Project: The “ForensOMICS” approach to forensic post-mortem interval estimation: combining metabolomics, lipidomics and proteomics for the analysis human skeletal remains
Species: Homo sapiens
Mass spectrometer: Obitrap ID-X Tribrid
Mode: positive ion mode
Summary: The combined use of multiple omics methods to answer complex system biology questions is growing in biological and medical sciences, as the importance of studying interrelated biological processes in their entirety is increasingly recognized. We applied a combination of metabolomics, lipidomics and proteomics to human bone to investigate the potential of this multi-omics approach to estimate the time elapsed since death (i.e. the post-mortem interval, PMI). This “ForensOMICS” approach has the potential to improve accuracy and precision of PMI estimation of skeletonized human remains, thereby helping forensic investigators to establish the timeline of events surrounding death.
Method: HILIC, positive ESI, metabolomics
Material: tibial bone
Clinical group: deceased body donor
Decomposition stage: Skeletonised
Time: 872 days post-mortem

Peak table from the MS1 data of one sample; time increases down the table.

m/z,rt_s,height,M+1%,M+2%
173.4591,1,1.0e5,-,-
141.9582,3,6.6e4,-,-
464.3728,6,4.7e4,-,-
464.6334,6,4.1e4,-,-
888.1107,6,4.0e4,-,-
125.9859,7,4.6e4,-,-
423.7767,7,3.3e4,-,-
401.7636,12,4.0e4,-,-
484.3794,12,3.6e4,-,-
173.4608,12,2.0e5,-,-
227.1272,12,3.6e4,-,-
665.7949,12,3.4e4,-,-
173.4583,14,1.8e5,-,-
173.4600,17,1.5e5,-,-
596.3765,17,1.0e5,-,-
735.0217,17,6.4e4,-,-
800.5590,17,5.5e4,-,-
822.5715,17,4.3e4,-,-
598.4186,17,4.2e4,-,-
492.3764,17,4.0e4,-,-
528.9065,17,3.8e4,-,-
553.4854,17,3.5e4,-,-
651.7886,17,3.5e4,-,-
637.1137,18,3.8e4,-,-
569.0676,20,3.4e4,-,-
655.4128,20,3.4e4,-,-
661.4859,22,3.4e4,-,-
173.4594,23,1.1e5,-,-
640.7375,23,4.5e4,-,-
713.0081,23,3.8e4,-,-
902.6271,25,4.0e4,-,-
567.6951,31,6.4e4,-,-
519.3761,32,5.8e4,-,-
888.1103,32,4.7e4,-,-
277.2157,32,3.5e4,-,-
683.4999,32,3.5e4,-,-
627.1008,37,4.4e4,-,-
277.1905,41,3.6e4,-,-
145.9851,41,3.6e4,-,-
583.7431,41,3.4e4,-,-
